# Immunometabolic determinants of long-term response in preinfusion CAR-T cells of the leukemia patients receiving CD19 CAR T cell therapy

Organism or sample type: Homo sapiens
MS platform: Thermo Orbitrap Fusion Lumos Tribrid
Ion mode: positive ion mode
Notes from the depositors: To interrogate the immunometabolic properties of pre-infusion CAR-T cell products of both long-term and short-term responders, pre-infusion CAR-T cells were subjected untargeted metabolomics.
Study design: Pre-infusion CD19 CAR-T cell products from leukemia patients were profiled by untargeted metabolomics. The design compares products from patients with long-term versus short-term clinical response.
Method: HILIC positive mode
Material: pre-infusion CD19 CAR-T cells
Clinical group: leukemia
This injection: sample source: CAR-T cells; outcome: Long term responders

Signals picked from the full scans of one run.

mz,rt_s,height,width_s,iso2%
107.9668,752,1.1e5,35,-
98.0712,754,4.6e5,2,-
124.0869,754,6.2e5,2,-
178.2843,755,9.3e4,8,-
83.0603,758,5.2e5,5,-
74.0964,771,9.0e5,29,-
123.0804,771,7.4e5,29,-
97.0647,771,3.7e5,29,-
341.1577,771,1.2e5,143,-
266.1729,771,1.2e5,62,-
369.1891,771,1.0e5,66,-
482.4050,771,9.9e4,3,-
81.0446,771,8.6e5,3,-
124.0523,773,1.0e6,4,-
110.0712,773,8.2e5,20,-
97.0760,773,4.9e5,7,-
140.0818,776,1.0e6,8,-
115.0865,776,7.1e5,25,-
95.0603,776,5.1e5,9,-
86.0838,776,2.8e5,4,-
121.0635,776,1.1e5,3,-
163.0978,777,4.9e5,4,-
126.1025,777,3.5e5,5,-
153.1135,777,2.3e5,4,-
128.1182,777,1.7e5,8,-
197.1033,777,1.3e5,9,-
131.1178,778,1.1e6,10,-
131.1178,780,1.1e6,3,-
123.0553,781,8.6e5,5,-
81.0446,782,7.8e5,2,-
179.0928,782,2.8e5,4,-
123.0804,783,5.7e5,8,-
101.0709,784,1.0e6,7,-
181.1085,784,1.3e5,4,-
121.0634,784,1.2e5,6,-
123.0553,786,9.1e5,3,-
97.0647,786,2.8e5,11,-
115.0865,788,7.1e5,21,-
178.2838,788,1.1e5,10,-
101.0709,788,1.0e6,10,-
99.0552,789,9.7e5,4,-
123.0553,789,8.8e5,3,-
74.0964,789,8.0e5,9,-
129.1022,790,4.8e5,133,-
127.0865,790,5.5e5,22,-
123.0804,791,6.5e5,9,-
353.1576,791,9.4e4,22,-
124.0523,792,1.0e6,3,-
123.0553,793,9.3e5,57,-
197.1034,793,1.3e5,2,-
131.1178,794,1.0e6,3,-
123.0803,794,6.2e5,4,-
74.0964,795,8.4e5,6,-
100.0631,797,2.3e5,4,-
131.1178,797,9.3e5,4,-
192.1244,797,1.5e5,9,-
204.1242,797,1.2e5,11,-
177.1134,797,1.2e5,15,-
110.0712,798,7.3e5,7,-
188.0928,798,1.2e5,9,-
206.1036,798,1.0e5,3,-
200.0928,798,9.6e4,7,-
165.0771,799,1.6e5,5,-
95.0603,799,6.1e5,33,-
96.0681,799,2.0e5,3,-
111.0804,799,1.9e5,37,-
243.1351,799,9.5e4,9,-
97.0760,800,7.8e5,15,-
163.0978,800,6.3e5,6,-
149.0822,800,3.6e5,6,-
136.0869,800,2.9e5,6,-
179.0928,800,2.3e5,4,-
96.0555,800,2.2e5,7,-
138.1025,800,2.2e5,9,-
121.0635,800,1.5e5,5,-
127.0865,801,6.2e5,16,-
131.1178,801,1.1e6,5,-
99.0746,803,1.8e5,4,-
115.0865,808,6.0e5,4,-
74.0964,809,9.4e5,14,-
125.0902,810,8.1e5,3,-
115.0865,811,7.1e5,4,-
131.1178,812,1.0e6,12,-
309.1695,812,9.5e4,58,-
122.0713,813,9.8e5,7,-
163.0978,813,7.6e5,2,-
112.0869,813,6.8e5,8,-
151.0976,813,5.2e5,6,-
119.0815,813,3.8e5,5,-
179.0928,813,3.4e5,7,-
176.0931,813,2.1e5,19,-
148.0870,813,1.8e5,13,-
177.1134,813,1.8e5,8,-
128.1182,813,1.6e5,6,-
216.1238,813,1.4e5,9,-
103.0502,813,1.3e5,10,-
189.1135,813,1.2e5,32,-
183.0877,813,1.2e5,15,-
208.1192,813,1.1e5,17,-
243.1351,813,1.1e5,25,-
